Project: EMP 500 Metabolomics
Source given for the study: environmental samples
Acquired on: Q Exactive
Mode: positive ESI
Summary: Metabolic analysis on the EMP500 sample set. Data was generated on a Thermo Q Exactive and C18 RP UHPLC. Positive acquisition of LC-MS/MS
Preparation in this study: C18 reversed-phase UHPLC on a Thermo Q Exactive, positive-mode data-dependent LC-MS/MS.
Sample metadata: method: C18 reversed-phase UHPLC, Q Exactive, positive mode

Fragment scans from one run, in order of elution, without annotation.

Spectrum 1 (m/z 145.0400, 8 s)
56.965 46
71.049 28
84.960 999
85.028 28
97.008 59
99.044 88
100.112 58
102.970 250
120.981 106
121.966 58
122.019 810
127.039 23

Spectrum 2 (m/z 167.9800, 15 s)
64.016 163
82.945 276
84.960 515
100.024 183
102.970 93
105.003 85
110.009 114
118.035 93
121.994 194
128.019 999
140.004 93
145.010 549
146.030 251
163.020 272

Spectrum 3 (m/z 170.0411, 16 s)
88.953 72
100.024 127
101.020 60
110.009 60
118.035 78
119.030 560
128.019 664
129.022 118
130.017 80
137.041 290
146.030 180
147.025 999
148.026 86
165.036 229

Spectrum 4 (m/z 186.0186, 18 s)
84.960 999
98.987 97
102.970 251
116.972 111
116.997 141
117.980 191
118.968 81
119.975 167
120.981 126
135.008 199
143.997 114
144.992 87
145.009 134
163.003 283

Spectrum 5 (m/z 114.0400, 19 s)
56.965 127
58.998 53
62.024 45
71.029 999
71.941 62
72.937 141
77.009 97
79.018 121
80.035 192
82.014 87
88.023 57
90.948 80
100.024 699
101.025 53

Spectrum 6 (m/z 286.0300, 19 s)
84.960 136
172.978 96
190.953 99
190.989 999
191.990 103
206.967 58
208.964 121
217.005 75
245.000 241
258.964 69
263.010 755
264.011 98
280.986 56
281.020 74

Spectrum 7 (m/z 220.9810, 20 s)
56.965 281
84.960 999
100.024 369
102.970 229
131.019 244
157.035 655
165.007 257
175.045 856
179.981 587
183.017 327
192.985 230
193.056 511
197.993 564
220.982 714

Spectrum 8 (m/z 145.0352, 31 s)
56.965 38
84.960 999
85.028 25
97.008 59
99.044 67
100.076 21
100.112 32
102.970 265
120.981 124
121.966 94
122.019 747

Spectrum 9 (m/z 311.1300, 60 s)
73.029 32
84.960 160
89.060 37
102.971 27
170.049 27
188.060 87
198.043 181
206.070 27
216.055 999
217.058 32
234.065 205
311.128 54

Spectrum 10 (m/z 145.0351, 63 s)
56.965 41
71.049 21
84.960 999
85.963 28
97.008 54
99.044 59
100.112 24
102.970 261
120.981 122
121.966 50
122.019 682

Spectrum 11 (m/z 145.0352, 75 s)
56.965 40
84.960 999
85.029 25
85.963 22
97.008 65
99.044 58
100.112 26
102.970 238
120.981 123
121.966 57
122.019 779

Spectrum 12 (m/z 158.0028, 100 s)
55.935 262
72.937 48
78.997 65
88.968 48
90.948 63
97.008 406
106.992 402
107.950 55
125.003 999
125.961 75
128.951 292
135.945 135
146.961 201
153.956 91

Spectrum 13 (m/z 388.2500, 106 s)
51.904 43
78.906 52
80.948 69
89.060 999
133.086 619
216.123 134
257.959 60
263.029 65

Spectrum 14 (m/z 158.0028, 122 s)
55.935 200
72.937 32
78.997 61
88.968 32
90.948 49
97.008 393
106.992 379
107.950 32
125.003 999
125.961 43
128.951 206
135.945 104
146.961 137
153.956 68

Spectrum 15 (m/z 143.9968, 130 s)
56.965 75
70.013 44
79.018 286
84.960 999
85.040 49
88.023 196
97.008 53
100.112 27
102.970 255
114.115 23
120.024 125
120.981 119
121.966 52
122.019 305

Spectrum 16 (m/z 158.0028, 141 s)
55.935 185
72.937 38
74.931 30
78.997 77
88.969 29
90.948 47
97.008 426
106.992 396
125.003 999
125.961 49
128.951 177
135.945 94
146.961 123
153.956 70

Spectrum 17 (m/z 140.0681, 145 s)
56.965 999
74.097 403
74.976 32
80.945 37
95.085 49
97.065 30
97.991 49
98.984 67
111.968 65
116.002 36
116.965 193
116.972 106
140.068 707

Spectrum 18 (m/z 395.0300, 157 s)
349.027 107
352.013 22
367.039 949
368.040 62
370.025 109
385.049 999
386.052 93
395.034 25

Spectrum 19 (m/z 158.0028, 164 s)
55.935 182
56.965 39
74.931 50
76.928 31
78.997 75
90.948 33
97.008 390
106.992 409
125.003 999
125.961 44
128.951 181
135.945 90
146.961 141
153.956 80

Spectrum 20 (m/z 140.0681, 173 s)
56.965 999
69.034 46
74.097 267
97.991 59
98.984 60
111.968 35
113.964 38
116.002 30
116.966 67
116.973 97
140.068 463

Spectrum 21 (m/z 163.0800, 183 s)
84.960 24
105.034 999
106.037 36
113.964 23
116.966 74
117.070 26
139.982 150
140.030 48
145.065 31

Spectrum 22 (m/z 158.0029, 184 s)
55.935 243
74.931 77
76.929 48
78.998 61
90.948 57
97.008 412
106.992 411
115.965 59
125.003 999
125.962 61
128.951 225
135.945 104
146.962 159
153.957 65

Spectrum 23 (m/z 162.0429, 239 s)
55.973 47
65.999 58
84.960 70
105.034 60
121.016 669
139.027 775
139.983 336
162.043 999

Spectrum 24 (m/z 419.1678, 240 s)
101.900 46
119.086 189
120.089 87
133.065 47
189.196 59
195.955 51
350.286 48
373.135 276
391.147 999

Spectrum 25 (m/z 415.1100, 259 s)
80.948 209
89.060 27
119.086 387
133.065 29
135.080 26
135.897 24
302.805 24
357.148 999
358.152 109
363.359 29
412.232 25

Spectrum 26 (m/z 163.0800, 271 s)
105.034 999
106.037 32
113.963 51
121.016 59
131.975 30
139.027 60

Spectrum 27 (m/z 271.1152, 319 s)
57.070 101
76.922 51
124.087 85
184.889 64
230.140 82
271.115 999

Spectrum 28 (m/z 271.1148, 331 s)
53.936 32
73.947 37
97.957 36
184.890 50
213.111 45
230.142 99
231.126 52
271.115 999

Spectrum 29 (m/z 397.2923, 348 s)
54.751 51
55.591 68
86.819 73
91.744 66
147.883 66
211.505 72
379.314 127
397.292 999

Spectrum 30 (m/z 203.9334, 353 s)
96.045 23
113.964 39
121.016 104
126.055 46
138.055 113
139.027 151
144.066 38
162.043 999
162.102 46
162.907 309
163.085 24
187.099 35

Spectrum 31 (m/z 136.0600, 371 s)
50.950 23
51.052 25
54.035 32
62.908 23
91.054 23
94.065 30
95.061 54
105.035 28
109.076 64
117.085 23
130.017 26
136.062 999

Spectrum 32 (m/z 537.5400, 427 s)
281.294 295
282.278 999
283.283 49
299.305 222
537.536 32

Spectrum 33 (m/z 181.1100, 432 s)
57.935 53
97.076 37
98.961 103
116.972 999
117.979 40
125.972 39
138.103 43
139.086 39
139.098 40
139.988 731
140.082 52
140.996 104
164.082 79
181.108 49

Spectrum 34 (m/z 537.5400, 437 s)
50.974 26
67.994 29
115.053 31
176.881 38
281.296 256
282.279 999
282.306 52
283.283 61
299.306 313

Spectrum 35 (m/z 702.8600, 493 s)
90.977 380
158.964 429
226.952 999
294.939 56
362.926 183
430.915 40

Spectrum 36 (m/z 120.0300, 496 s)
67.935 262
72.937 250
78.931 252
85.007 999
88.004 770
89.002 268
90.948 147
94.012 183
97.010 524
97.016 155
98.007 181
113.964 678
115.964 170
117.960 244

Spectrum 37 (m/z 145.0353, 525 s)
56.965 38
62.929 67
84.960 999
85.963 25
97.008 46
99.044 55
100.112 31
102.970 232
103.956 43
116.972 28
118.967 50
120.981 123
121.966 412
122.019 553

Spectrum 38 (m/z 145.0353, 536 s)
56.965 40
62.929 29
84.960 999
85.029 27
85.963 26
97.008 38
99.044 85
100.112 26
102.970 249
116.972 37
118.968 49
120.981 127
121.966 179
122.019 520

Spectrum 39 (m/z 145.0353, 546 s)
56.965 39
62.929 28
84.960 999
85.963 25
97.008 52
99.044 64
100.112 24
102.970 239
103.956 26
118.967 37
120.981 106
121.966 147
122.019 729
126.972 26

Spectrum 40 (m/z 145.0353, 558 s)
56.965 39
62.929 21
71.050 20
84.960 999
85.028 25
97.008 56
99.044 65
100.112 30
102.970 248
120.981 114
121.966 130
122.019 695

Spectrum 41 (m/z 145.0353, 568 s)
56.965 41
71.049 22
84.960 999
85.963 21
97.008 54
99.044 58
100.112 28
102.970 238
120.981 123
121.966 95
122.019 711
